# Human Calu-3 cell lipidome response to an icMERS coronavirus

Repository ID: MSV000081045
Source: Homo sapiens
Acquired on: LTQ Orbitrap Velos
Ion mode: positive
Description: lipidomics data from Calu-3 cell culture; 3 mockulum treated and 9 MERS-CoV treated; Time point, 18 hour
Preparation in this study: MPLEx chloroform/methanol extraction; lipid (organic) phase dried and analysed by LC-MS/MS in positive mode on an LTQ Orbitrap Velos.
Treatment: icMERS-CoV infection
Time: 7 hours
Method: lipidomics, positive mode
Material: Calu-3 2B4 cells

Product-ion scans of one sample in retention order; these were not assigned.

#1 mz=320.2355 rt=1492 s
major [above 15% of base peak]: 192.067; 259.146; 302.337; 303.254; 304.287; 311.781
minor [below 15%]: 123.039; 165.091; 193.225; 313.078

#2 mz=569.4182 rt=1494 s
major [above 15% of base peak]: 288.289; 311.352; 429.247; 509.466; 551.514; 552.403
minor [below 15%]: 285.338; 417.923; 527.424; 541.206

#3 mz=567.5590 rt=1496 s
major [above 15% of base peak]: 282.269; 283.272; 284.245; 285.245; 286.231
minor [below 15%]: 248.274; 266.180; 267.179; 549.508; 550.495

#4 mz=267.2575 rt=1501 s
major [above 15% of base peak]: 248.234; 249.252
minor [below 15%]: 95.048; 96.032; 111.073; 136.040; 150.088; 151.073; 152.088; 247.283

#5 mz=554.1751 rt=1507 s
major [above 15% of base peak]: 536.411; 537.475
minor [below 15%]: 282.165; 283.192; 369.432; 371.101; 449.435; 494.392; 519.358; 535.661

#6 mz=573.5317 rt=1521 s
major [above 15% of base peak]: 304.374; 433.961; 513.347; 555.495; 556.557
minor [below 15%]: 292.196; 443.406; 476.556; 546.578; 557.758

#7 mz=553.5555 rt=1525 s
major [above 15% of base peak]: 270.260; 271.242; 272.239; 282.220; 283.223; 284.236
minor [below 15%]: 468.228; 535.428; 536.545; 537.484

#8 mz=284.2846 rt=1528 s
major [above 15% of base peak]: 249.242; 267.246
minor [below 15%]: 165.120; 185.173; 199.167; 214.199; 228.220; 247.251; 248.265; 266.263

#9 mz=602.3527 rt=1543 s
major [above 15% of base peak]: 165.897; 384.194
minor [below 15%]: 219.104; 320.261; 321.268; 346.224; 385.198; 392.275; 584.419; 585.482

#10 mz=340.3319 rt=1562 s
major [above 15% of base peak]: 128.953; 234.917; 281.285
minor [below 15%]: 181.103; 213.909; 233.194; 239.783; 266.254; 322.170; 327.854

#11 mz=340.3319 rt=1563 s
major [above 15% of base peak]: 94.121; 123.100; 237.180; 261.010; 284.352; 305.325; 309.255; 312.367; 322.333; 323.262

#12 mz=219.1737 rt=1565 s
major [above 15% of base peak]: 109.063; 134.990; 149.045; 159.037; 161.046; 163.214; 173.148; 177.190; 201.113; 203.166

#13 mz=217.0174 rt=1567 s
major [above 15% of base peak]: 155.070; 173.081; 217.018
minor [below 15%]: 108.982; 111.044; 114.091; 157.097; 161.131; 175.111; 199.096

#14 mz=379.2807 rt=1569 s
major [above 15% of base peak]: 320.329; 361.363
minor [below 15%]: 249.177; 301.261; 319.296; 321.229; 337.317; 351.353; 362.232; 370.669

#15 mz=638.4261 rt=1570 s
major [above 15% of base peak]: 582.359
minor [below 15%]: 526.296; 553.177; 557.350; 578.509; 580.387; 581.296; 583.360; 593.421; 620.676

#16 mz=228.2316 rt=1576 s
major [above 15% of base peak]: 175.070; 193.118; 210.210; 211.110
minor [below 15%]: 102.099; 128.073; 152.091; 169.088; 170.033; 186.136

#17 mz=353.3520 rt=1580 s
major [above 15% of base peak]: 151.137; 165.154; 225.246; 293.214; 317.362; 335.281; 336.330
minor [below 15%]: 123.028; 233.202; 281.257

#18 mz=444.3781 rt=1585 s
major [above 15% of base peak]: 176.942; 341.253; 359.118; 360.209; 363.044; 384.364; 399.364; 426.363; 427.376; 429.137

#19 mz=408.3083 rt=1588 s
major [above 15% of base peak]: 221.264; 249.200; 250.221; 266.200; 327.375; 362.427; 363.280; 390.377; 391.386
minor [below 15%]: 406.412

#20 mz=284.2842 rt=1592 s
major [above 15% of base peak]: 249.225; 267.238; 284.286
minor [below 15%]: 171.216; 214.259; 227.235; 228.288; 247.239; 248.276; 266.198

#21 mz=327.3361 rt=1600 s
major [above 15% of base peak]: 98.984; 164.920; 174.992; 282.279
minor [below 15%]: 128.172; 128.953; 266.865; 266.986; 290.114; 290.129

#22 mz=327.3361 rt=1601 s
major [above 15% of base peak]: 250.988; 267.225; 291.330; 309.353; 310.340
minor [below 15%]: 137.042; 174.925; 251.774; 268.268; 286.346

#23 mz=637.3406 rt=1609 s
major [above 15% of base peak]: 165.031; 353.187; 525.224; 581.285; 637.341
minor [below 15%]: 241.062; 297.125; 393.086; 525.159; 581.203

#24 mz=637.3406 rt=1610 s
major [above 15% of base peak]: 581.293
minor [below 15%]: 353.161; 525.242; 582.227

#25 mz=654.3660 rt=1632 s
major [above 15% of base peak]: 546.320; 569.079; 611.158; 618.519; 636.622; 637.461
minor [below 15%]: 489.266; 491.545; 591.601; 595.923

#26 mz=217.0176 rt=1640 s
major [above 15% of base peak]: 155.057; 157.067; 172.991; 199.105
minor [below 15%]: 129.076; 134.981; 157.896; 175.171; 175.995; 189.110

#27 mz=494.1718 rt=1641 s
major [above 15% of base peak]: 409.151; 467.399; 475.527; 476.482
minor [below 15%]: 431.369; 436.392; 449.398; 451.154; 464.232; 484.952

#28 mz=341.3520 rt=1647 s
major [above 15% of base peak]: 137.020; 209.022; 260.054; 267.298; 269.140; 281.181; 306.287; 323.170; 324.221; 325.182

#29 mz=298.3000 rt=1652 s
major [above 15% of base peak]: 263.302; 281.310
minor [below 15%]: 129.075; 186.208; 198.242; 214.240; 228.185; 261.309; 262.245; 280.206

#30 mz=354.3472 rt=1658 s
major [above 15% of base peak]: 103.037; 175.155; 267.015; 269.082; 319.285; 336.400; 337.316
minor [below 15%]: 139.142; 204.141; 322.330
